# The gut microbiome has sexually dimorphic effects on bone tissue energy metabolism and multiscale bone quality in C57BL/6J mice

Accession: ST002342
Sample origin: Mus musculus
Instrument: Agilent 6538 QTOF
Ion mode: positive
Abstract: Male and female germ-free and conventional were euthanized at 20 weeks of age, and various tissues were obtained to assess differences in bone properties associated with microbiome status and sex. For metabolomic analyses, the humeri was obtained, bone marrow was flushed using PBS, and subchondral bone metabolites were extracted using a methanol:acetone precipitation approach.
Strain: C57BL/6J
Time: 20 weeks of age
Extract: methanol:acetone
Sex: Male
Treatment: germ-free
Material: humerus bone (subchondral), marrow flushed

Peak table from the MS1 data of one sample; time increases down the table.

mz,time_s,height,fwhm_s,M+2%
437.183,10,2.5e3,23,-
608.866,10,1.8e3,11,-
134.093,11,6.6e3,43,-
289.119,11,2.4e3,41,-
162.008,11,2.3e3,6,-
166.128,11,1.8e3,14,-
146.999,11,1.7e3,21,-
369.252,11,1.4e3,16,-
102.208,11,1.3e3,22,-
227.011,11,1.2e3,24,-
104.954,13,2.7e3,14,-
274.058,13,2.1e3,11,-
165.009,13,1.9e3,37,-
447.894,13,1.7e3,11,-
719.843,13,1.6e3,22,-
329.100,13,1.4e3,13,-
214.136,14,6.4e3,40,-
702.850,14,5.2e3,10,-
139.117,14,3.0e3,11,-
167.152,14,2.6e3,41,-
215.119,14,2.3e3,23,-
252.959,14,2.2e3,12,-
242.922,14,2.0e3,26,-
259.108,14,1.5e3,10,-
151.126,15,3.0e3,38,-
213.139,15,2.1e3,11,-
192.155,15,1.6e3,16,-
282.271,15,1.5e3,9,-
542.919,15,1.5e3,12,-
296.289,15,1.5e3,11,-
634.865,17,6.5e3,37,-
176.141,17,3.9e3,40,-
131.959,17,3.8e3,41,-
135.102,17,2.8e3,41,-
101.114,17,2.7e3,37,-
103.998,17,2.2e3,34,-
269.985,17,2.2e3,20,-
203.061,17,2.0e3,37,-
141.134,17,1.5e3,22,-
107.965,18,4.7e3,39,-
111.088,18,2.9e3,41,-
216.918,18,2.8e3,22,-
146.978,18,2.8e3,27,-
106.062,18,2.4e3,43,-
233.072,18,1.9e3,34,-
1042.786,18,1.5e3,36,-
134.016,20,4.0e3,40,-
906.816,20,3.1e3,28,-
268.958,20,3.1e3,39,-
113.105,20,2.0e3,10,-
651.855,20,1.2e3,27,-
162.047,21,5.8e3,39,-
120.983,21,5.8e3,39,-
121.086,21,5.7e3,40,-
164.139,21,4.2e3,19,-
270.975,21,3.9e3,31,-
256.957,21,3.5e3,37,-
126.969,21,1.6e3,22,-
570.911,21,1.1e3,18,-
128.140,22,3.7e3,29,-
243.936,22,3.7e3,36,-
104.958,22,2.9e3,31,-
389.243,22,2.1e3,41,-
320.949,22,1.6e3,27,-
1110.776,22,1.2e3,10,-
144.977,24,4.8e3,40,-
770.841,24,3.9e3,33,-
133.956,24,2.5e3,35,-
974.798,24,2.1e3,38,-
289.125,24,2.1e3,11,-
213.144,24,1.8e3,23,-
583.873,24,1.6e3,27,-
434.939,24,1.6e3,15,-
200.945,24,1.5e3,12,-
502.931,24,1.3e3,23,-
231.053,25,4.6e3,32,-
255.054,25,4.1e3,38,-
298.022,25,3.0e3,31,-
133.980,25,2.1e3,33,-
274.058,25,1.8e3,23,-
498.891,26,6.1e3,10,-
305.154,26,4.8e3,33,-
213.007,26,2.6e3,34,-
259.114,26,1.3e3,14,-
130.155,28,4.1e3,41,-
268.257,28,1.9e3,18,-
315.187,28,1.9e3,33,-
161.013,29,3.1e3,39,-
269.991,29,2.1e3,19,-
323.039,29,1.9e3,22,-
227.158,29,1.9e3,41,-
177.010,29,1.4e3,11,-
241.039,29,1.3e3,16,-
838.834,30,2.4e3,15,-
312.033,30,2.3e3,39,-
123.154,30,1.9e3,41,-
198.993,30,1.8e3,20,-
298.971,32,4.2e3,12,-
431.060,32,2.2e3,38,-
226.210,32,1.5e3,33,-
139.121,33,3.4e3,33,-
204.058,33,3.1e3,33,-
215.124,33,2.6e3,23,-
189.010,33,1.7e3,33,-
437.190,33,1.7e3,16,-
295.087,34,6.0e3,40,-
288.150,34,2.6e3,34,-
273.160,34,1.5e3,14,-
178.154,34,1.4e3,11,-
188.026,36,3.2e3,33,-
191.024,36,1.6e3,39,-
267.090,36,1.0e3,7,-
176.062,37,5.0e3,41,-
217.077,37,2.6e3,40,-
146.999,37,1.7e3,12,-
106.901,37,1.4e3,26,-
498.891,39,5.0e3,11,-
190.039,39,3.1e3,29,-
217.041,39,2.9e3,35,-
160.031,39,2.9e3,39,-
203.026,39,2.0e3,27,-
366.956,39,1.5e3,33,-
298.965,40,4.1e3,39,-
107.070,40,3.6e3,40,-
262.129,40,1.4e3,11,-
282.277,40,1.3e3,10,-
217.097,41,6.4e3,15,-
245.095,41,2.6e3,40,-
158.013,41,1.7e3,11,-
312.040,41,1.6e3,12,-
486.371,41,1.3e3,12,-
296.990,41,9.6e2,10,-
118.120,43,5.1e3,41,-
319.145,43,3.2e3,33,-
162.008,43,2.3e3,12,-
289.155,43,2.0e3,41,-
284.326,43,1.4e3,12,-
175.030,44,5.1e3,40,-
295.147,44,2.9e3,35,-
198.993,44,1.8e3,7,-
369.258,44,1.6e3,7,-
254.244,45,1.7e3,19,-
305.154,180,6.4e3,19,-
320.090,182,5.8e3,8,-
104.222,186,5.5e3,5,-
671.337,198,5.8e3,7,-
104.257,198,5.1e3,15,-
104.239,206,5.5e3,14,-
104.268,206,5.2e3,20,-
595.349,207,6.6e3,14,-
176.039,207,5.8e3,14,-
566.880,207,5.1e3,11,-
563.853,209,6.1e3,11,-
362.924,213,6.5e3,22,-
625.854,213,4.7e3,12,-
608.866,213,4.7e3,16,-
556.856,216,5.1e3,20,-
104.310,216,4.3e3,12,-
582.856,217,5.0e3,12,-
624.846,217,4.9e3,16,-
352.897,218,5.2e3,11,-
488.867,221,4.6e3,10,-
692.827,221,4.2e3,8,-
595.349,222,5.1e3,11,-
708.800,222,4.4e3,8,-
626.829,224,6.4e3,10,-
284.179,224,5.4e3,16,-
420.882,224,5.1e3,11,-
131.959,224,4.6e3,10,-
603.335,225,6.4e3,8,-
586.363,225,5.3e3,7,-
368.864,227,5.5e3,20,-
121.102,228,6.3e3,25,-
218.915,228,6.0e3,14,-
594.848,228,4.2e3,5,-
228.155,229,6.0e3,15,-
607.871,229,3.6e3,11,-
105.150,229,3.2e3,5,-
1169.664,229,3.1e3,5,-
314.187,231,4.0e3,5,-
436.856,232,5.0e3,12,-
611.357,233,5.2e3,10,-
625.350,236,5.4e3,11,-
104.396,236,4.6e3,11,-
104.431,236,4.0e3,16,-
136.045,237,5.9e3,8,-
106.062,237,5.2e3,27,-
312.009,237,4.4e3,5,-
160.127,239,6.6e3,16,-
264.839,239,4.6e3,11,-
327.984,239,4.5e3,8,-
615.863,240,5.6e3,5,-
607.880,240,5.2e3,8,-
555.232,243,5.2e3,10,-
632.869,246,5.5e3,10,-
348.923,247,6.6e3,5,-
107.070,247,6.3e3,74,-
178.140,250,6.3e3,34,-
169.168,250,4.2e3,10,-
408.193,255,5.6e3,8,-
